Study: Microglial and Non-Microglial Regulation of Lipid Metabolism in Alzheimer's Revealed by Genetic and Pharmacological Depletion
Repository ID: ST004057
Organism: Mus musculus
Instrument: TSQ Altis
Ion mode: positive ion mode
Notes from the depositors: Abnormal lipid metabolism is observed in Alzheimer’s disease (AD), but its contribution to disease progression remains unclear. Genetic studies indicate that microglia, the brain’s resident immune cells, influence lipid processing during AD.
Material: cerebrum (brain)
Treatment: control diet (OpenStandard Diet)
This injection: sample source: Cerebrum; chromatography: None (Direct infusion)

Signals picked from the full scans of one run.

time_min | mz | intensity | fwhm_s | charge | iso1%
0.91 | 669.3 | 3.1e5 | 18 | - | -
0.91 | 896.1 | 2.7e5 | 15 | - | -
0.91 | 928.3 | 2.1e5 | 13 | - | -
0.91 | 965.4 | 2.0e5 | 8 | - | -
0.91 | 635.6 | 1.8e5 | 11 | - | -
0.91 | 933.9 | 1.5e5 | 6 | - | -
0.91 | 636.5 | 1.3e5 | 19 | - | -
0.92 | 946.6 | 2.5e5 | 18 | - | -
0.92 | 667.5 | 2.3e5 | 10 | - | -
0.92 | 884.1 | 2.0e5 | 10 | - | -
0.92 | 921.1 | 1.9e5 | 7 | - | -
0.92 | 892.8 | 1.8e5 | 4 | - | -
0.92 | 605.7 | 1.6e5 | 10 | - | -
0.92 | 628.0 | 1.6e5 | 6 | - | -
0.92 | 638.0 | 1.1e5 | 11 | - | -
0.94 | 717.8 | 3.0e5 | 18 | - | -
0.94 | 912.9 | 2.5e5 | 18 | - | -
0.94 | 879.9 | 2.4e5 | 17 | 1 | 86
0.94 | 908.3 | 2.1e5 | 24 | - | -
0.94 | 986.4 | 2.0e5 | 26 | - | -
0.94 | 614.8 | 1.4e5 | 6 | - | -
0.95 | 745.0 | 3.1e5 | 7 | - | -
0.95 | 909.9 | 2.1e5 | 22 | - | -
0.95 | 918.0 | 2.1e5 | 24 | - | -
0.95 | 890.0 | 2.1e5 | 20 | - | -
0.95 | 979.0 | 1.9e5 | 6 | - | -
0.95 | 644.3 | 1.4e5 | 7 | - | -
0.95 | 713.2 | 1.4e5 | 4 | - | -
0.96 | 828.6 | 5.0e5 | 18 | - | -
0.96 | 960.7 | 2.3e5 | 8 | - | -
0.96 | 947.1 | 2.2e5 | 9 | - | -
0.96 | 689.8 | 2.2e5 | 32 | - | -
0.96 | 988.2 | 2.2e5 | 17 | - | -
0.96 | 956.1 | 2.1e5 | 17 | - | -
0.96 | 959.7 | 2.0e5 | 63 | - | -
0.96 | 859.3 | 1.5e5 | 12 | - | -
0.96 | 672.2 | 1.5e5 | 44 | - | -
0.98 | 720.5 | 2.3e5 | 18 | - | -
0.98 | 892.2 | 2.2e5 | 7 | - | -
0.98 | 926.5 | 2.1e5 | 12 | - | -
0.98 | 648.0 | 1.7e5 | 26 | - | -
0.98 | 664.0 | 1.6e5 | 18 | - | -
0.98 | 666.1 | 1.2e5 | 3 | - | -
0.99 | 871.5 | 2.9e5 | 49 | - | -
0.99 | 703.5 | 2.5e5 | 45 | - | -
0.99 | 654.8 | 2.3e5 | 10 | - | -
0.99 | 954.3 | 2.2e5 | 10 | 1 | 94
0.99 | 639.1 | 2.2e5 | 26 | - | -
1.00 | 860.2 | 2.6e5 | 16 | - | -
1.00 | 957.7 | 2.4e5 | 51 | - | -
1.00 | 990.1 | 2.2e5 | 11 | - | -
1.00 | 932.8 | 2.1e5 | 11 | - | -
1.00 | 601.0 | 2.0e5 | 9 | - | -
1.00 | 929.9 | 1.9e5 | 6 | - | -
1.00 | 975.9 | 1.9e5 | 14 | - | -
1.00 | 606.4 | 1.5e5 | 37 | - | -
1.00 | 929.3 | 1.2e5 | 4 | - | -
1.02 | 748.9 | 5.1e5 | 14 | - | -
1.02 | 876.4 | 2.5e5 | 22 | - | -
1.02 | 611.6 | 1.8e5 | 36 | - | -
1.02 | 958.4 | 1.8e5 | 3 | - | -
1.02 | 633.1 | 1.8e5 | 12 | - | -
1.03 | 831.1 | 2.5e5 | 10 | - | -
1.03 | 948.5 | 2.3e5 | 37 | - | -
1.03 | 952.3 | 2.1e5 | 13 | - | -
1.03 | 986.7 | 1.8e5 | 6 | - | -
1.03 | 636.8 | 1.7e5 | 16 | - | -
1.03 | 643.7 | 1.3e5 | 10 | - | -
1.03 | 607.6 | 1.3e5 | 10 | - | -
1.04 | 856.9 | 3.1e5 | 11 | - | -
1.04 | 925.3 | 2.0e5 | 8 | - | -
1.04 | 976.9 | 1.8e5 | 6 | - | -
1.04 | 626.9 | 1.8e5 | 11 | - | -
1.04 | 608.5 | 1.1e5 | 6 | - | -
1.06 | 721.1 | 2.3e5 | 6 | - | -
1.06 | 979.6 | 2.2e5 | 55 | - | -
1.06 | 993.2 | 2.0e5 | 18 | - | -
1.06 | 630.6 | 1.9e5 | 39 | - | -
1.06 | 649.0 | 1.4e5 | 6 | - | -
1.07 | 970.0 | 2.5e5 | 38 | - | -
1.07 | 895.0 | 2.1e5 | 7 | - | -
1.07 | 952.7 | 2.0e5 | 18 | - | -
1.07 | 922.1 | 1.9e5 | 8 | - | -
1.08 | 881.4 | 2.4e5 | 10 | - | -
1.08 | 992.2 | 2.3e5 | 10 | 1 | 99
1.08 | 911.3 | 2.2e5 | 12 | - | -
1.08 | 998.8 | 2.1e5 | 5 | - | -
1.08 | 903.3 | 2.0e5 | 16 | - | -
1.08 | 985.9 | 2.0e5 | 23 | - | -
1.08 | 611.8 | 1.1e5 | 6 | - | -
1.10 | 732.1 | 3.7e5 | 24 | - | -
1.10 | 924.7 | 2.3e5 | 39 | - | -
1.10 | 961.1 | 2.1e5 | 19 | - | -
1.10 | 972.6 | 2.1e5 | 43 | - | -
1.10 | 939.1 | 2.1e5 | 19 | - | -
1.10 | 664.4 | 1.6e5 | 26 | - | -
1.10 | 656.2 | 1.5e5 | 22 | - | -
1.10 | 626.4 | 1.4e5 | 21 | - | -
1.10 | 608.1 | 1.3e5 | 5 | - | -
1.11 | 884.5 | 2.6e5 | 19 | - | -
